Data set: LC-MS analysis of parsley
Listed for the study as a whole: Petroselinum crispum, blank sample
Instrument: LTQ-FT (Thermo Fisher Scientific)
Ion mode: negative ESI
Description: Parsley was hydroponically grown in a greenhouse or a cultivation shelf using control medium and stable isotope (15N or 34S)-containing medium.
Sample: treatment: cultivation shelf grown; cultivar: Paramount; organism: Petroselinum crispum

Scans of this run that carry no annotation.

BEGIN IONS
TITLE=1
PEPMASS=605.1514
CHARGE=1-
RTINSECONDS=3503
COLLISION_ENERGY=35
269.1126 100
311.1677 5
443.1396 5
455.2887 4
473.2594 32
545.2104 27
563.2720 52
END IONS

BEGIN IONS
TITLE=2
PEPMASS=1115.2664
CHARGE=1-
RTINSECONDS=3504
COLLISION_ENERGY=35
436.3611 3
694.5410 5
719.3038 3
852.7081 3
978.3873 3
984.8579 7
994.1475 5
1027.3341 100
1029.4895 4
1053.5222 5
1070.7560 24
1071.6349 11
1096.4248 5
1097.5564 3
END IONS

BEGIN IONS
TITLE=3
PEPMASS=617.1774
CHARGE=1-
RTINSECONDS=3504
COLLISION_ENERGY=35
307.0871 9
308.1218 8
427.2245 6
428.2236 17
452.2316 6
469.1780 6
470.2834 29
471.3185 46
472.2081 100
473.1880 35
514.2112 22
515.1464 8
554.1868 8
555.2723 7
END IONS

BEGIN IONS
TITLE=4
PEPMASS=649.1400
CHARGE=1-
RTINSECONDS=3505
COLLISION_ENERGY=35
222.8182 17
337.2814 18
465.3645 11
479.4454 11
488.2725 12
512.3992 11
544.2346 16
600.3908 11
605.5481 80
606.3561 100
613.4724 57
631.4310 53
633.2960 11
641.3987 25
END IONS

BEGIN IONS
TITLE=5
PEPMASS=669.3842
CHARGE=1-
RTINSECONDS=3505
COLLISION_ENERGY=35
461.4213 14
489.4623 2
505.5029 3
506.5811 10
507.5168 100
525.1355 4
567.0771 2
609.2225 2
651.4902 4
END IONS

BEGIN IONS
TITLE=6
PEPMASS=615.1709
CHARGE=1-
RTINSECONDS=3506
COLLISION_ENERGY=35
307.1230 7
308.2630 6
427.2833 7
428.2439 14
452.2399 7
469.3063 9
470.2143 18
471.2347 36
472.2122 100
473.1995 31
513.1672 5
514.1781 17
515.3317 6
554.0052 13
END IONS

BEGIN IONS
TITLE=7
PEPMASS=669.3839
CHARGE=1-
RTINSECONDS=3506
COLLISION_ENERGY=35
461.4495 12
489.5152 3
505.4052 2
507.3638 100
525.1135 3
567.0397 2
609.1379 3
651.4536 2
END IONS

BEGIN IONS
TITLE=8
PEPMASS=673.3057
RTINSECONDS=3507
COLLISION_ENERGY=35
401.1547 3
573.4114 100
599.2419 3
629.3388 3
641.2485 4
655.3572 3
END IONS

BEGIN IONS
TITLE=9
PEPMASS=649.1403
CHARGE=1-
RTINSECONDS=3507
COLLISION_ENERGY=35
273.1908 21
327.1477 25
382.9542 21
440.3612 28
466.4849 44
500.4999 19
513.1489 22
527.8455 31
573.4951 46
605.4629 47
606.3082 100
614.2897 20
631.2565 37
632.1546 51
END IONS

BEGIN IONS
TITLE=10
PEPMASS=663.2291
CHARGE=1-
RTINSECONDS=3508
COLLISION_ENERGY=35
272.1421 4
505.2811 8
506.3292 4
569.5542 3
570.4608 3
602.3849 6
603.3980 3
612.3036 14
613.3494 5
619.4266 6
630.2972 100
631.3580 42
644.2811 12
645.4338 4
END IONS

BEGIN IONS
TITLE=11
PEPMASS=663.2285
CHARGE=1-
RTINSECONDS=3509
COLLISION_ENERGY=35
272.2372 6
505.1486 7
506.3163 6
567.0403 3
570.1575 3
601.7906 7
602.4804 5
612.3340 9
613.4309 10
619.3978 38
630.3133 100
631.4064 91
644.4454 15
645.3880 12
END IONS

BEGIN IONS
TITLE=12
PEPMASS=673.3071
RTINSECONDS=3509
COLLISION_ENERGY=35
337.1451 2
492.3769 2
509.5879 3
510.4935 3
573.3385 100
599.1600 2
629.3257 2
641.3202 4
655.2382 3
END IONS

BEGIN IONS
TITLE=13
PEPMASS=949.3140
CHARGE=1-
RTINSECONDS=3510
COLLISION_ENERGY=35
401.1523 10
749.3134 7
753.6548 13
773.4025 10
807.0405 15
827.4933 9
840.9628 13
845.5298 8
887.4300 23
905.1468 100
910.6256 13
916.6204 12
927.5702 15
930.7095 9
END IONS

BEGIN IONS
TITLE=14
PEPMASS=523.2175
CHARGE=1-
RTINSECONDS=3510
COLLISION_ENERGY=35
221.1593 3
282.2496 4
293.3090 35
294.3083 32
319.2875 4
325.3503 82
326.3530 100
378.3494 4
403.2756 8
479.2605 11
487.2676 6
496.2343 4
504.7386 6
505.4763 13
END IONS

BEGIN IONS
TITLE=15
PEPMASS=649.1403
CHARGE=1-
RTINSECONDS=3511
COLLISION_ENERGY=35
511.5403 9
545.2420 31
563.4785 14
587.1896 25
589.3998 13
603.1754 11
604.8040 52
605.5187 100
611.5385 21
616.7114 20
617.6375 10
627.2105 9
630.4526 39
631.3708 21
END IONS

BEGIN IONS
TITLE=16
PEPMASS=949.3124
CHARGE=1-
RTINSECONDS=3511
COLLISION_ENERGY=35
345.3300 10
563.8899 13
630.3415 7
783.6884 9
796.7399 10
857.3112 6
862.4704 6
898.8358 6
905.1746 100
907.4297 7
915.7343 7
916.5593 6
931.3023 12
939.9365 8
END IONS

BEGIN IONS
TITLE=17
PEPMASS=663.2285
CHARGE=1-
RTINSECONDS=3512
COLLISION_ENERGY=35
254.8656 8
272.1017 10
314.0539 27
520.1522 70
586.4699 8
601.3869 7
605.2701 10
620.2964 100
629.1108 15
631.2025 24
632.4030 49
641.9861 12
645.5364 38
646.5152 8
END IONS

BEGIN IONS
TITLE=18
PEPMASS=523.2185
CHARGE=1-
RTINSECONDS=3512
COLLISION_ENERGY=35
250.2481 4
275.0204 3
293.3257 23
294.3052 44
308.3536 3
325.2999 59
326.3479 100
327.2520 3
361.1539 4
379.3948 3
478.2913 3
479.5006 10
487.1266 4
505.4434 3
END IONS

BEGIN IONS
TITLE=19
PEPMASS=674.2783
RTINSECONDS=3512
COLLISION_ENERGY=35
254.2217 6
272.1227 36
306.3039 4
401.2775 15
573.3793 100
574.3409 44
600.3090 2
630.4880 3
642.3209 3
END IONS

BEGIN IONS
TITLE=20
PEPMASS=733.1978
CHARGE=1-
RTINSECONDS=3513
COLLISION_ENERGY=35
563.1776 15
583.2692 6
643.4186 7
671.3232 7
675.3611 13
687.4393 12
689.2960 100
690.5208 11
694.6177 6
701.6133 6
702.3511 5
711.2588 14
714.3899 15
715.2376 27
END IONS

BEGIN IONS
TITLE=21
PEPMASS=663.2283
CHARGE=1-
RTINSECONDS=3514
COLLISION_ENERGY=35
520.0953 82
578.7507 6
600.6221 7
601.3154 9
614.3062 8
619.8420 47
620.4871 100
622.2278 8
622.9435 9
631.2386 49
632.4191 44
639.1740 13
645.4045 6
646.1926 15
END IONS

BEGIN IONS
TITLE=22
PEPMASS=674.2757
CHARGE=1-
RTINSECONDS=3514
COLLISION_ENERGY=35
210.0237 4
254.0851 8
272.1147 49
306.1122 5
401.3240 27
545.3049 5
573.3631 100
574.4456 35
598.2971 3
630.3969 3
642.4631 2
655.5145 3
END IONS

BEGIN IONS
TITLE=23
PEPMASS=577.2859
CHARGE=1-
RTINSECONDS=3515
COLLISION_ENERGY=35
268.9521 97
316.6736 18
337.3417 14
349.3928 19
415.3649 14
431.3267 17
453.3159 20
487.3862 19
493.4043 18
515.3885 49
517.2819 24
531.2629 100
533.3508 90
559.1721 61
END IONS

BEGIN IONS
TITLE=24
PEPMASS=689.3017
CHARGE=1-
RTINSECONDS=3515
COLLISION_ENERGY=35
469.2629 12
587.2691 100
605.3366 7
647.2606 3
671.3331 9
END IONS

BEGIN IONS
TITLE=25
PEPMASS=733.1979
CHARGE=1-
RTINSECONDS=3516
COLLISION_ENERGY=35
269.1253 9
332.2381 8
403.7990 10
563.2205 25
597.3970 11
644.9602 17
670.2322 15
671.4387 7
673.4381 7
687.3032 79
689.2333 100
711.2946 9
715.1393 33
715.7587 15
END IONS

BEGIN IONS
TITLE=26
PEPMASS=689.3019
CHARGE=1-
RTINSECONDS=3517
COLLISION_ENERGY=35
469.2521 18
587.3555 100
605.2823 6
629.3700 3
647.3476 6
657.3306 3
671.3975 11
END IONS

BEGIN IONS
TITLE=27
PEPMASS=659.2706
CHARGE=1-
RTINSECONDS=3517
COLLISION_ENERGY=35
583.3356 42
627.2756 100
639.2936 7
641.1943 2
END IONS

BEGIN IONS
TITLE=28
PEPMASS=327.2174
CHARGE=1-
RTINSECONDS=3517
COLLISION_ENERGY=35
155.0698 4
171.0460 100
201.1589 14
209.0942 8
211.2216 25
213.1385 3
221.1265 11
229.1371 56
239.2340 16
247.2736 9
273.3252 8
291.2509 69
307.3416 4
309.3166 36
END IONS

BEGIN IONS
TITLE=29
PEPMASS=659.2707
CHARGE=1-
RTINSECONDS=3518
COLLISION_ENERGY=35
583.4086 44
627.2774 100
639.2360 5
END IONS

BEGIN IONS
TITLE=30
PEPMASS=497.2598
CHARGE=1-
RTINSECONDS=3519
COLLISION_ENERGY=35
451.4046 100
END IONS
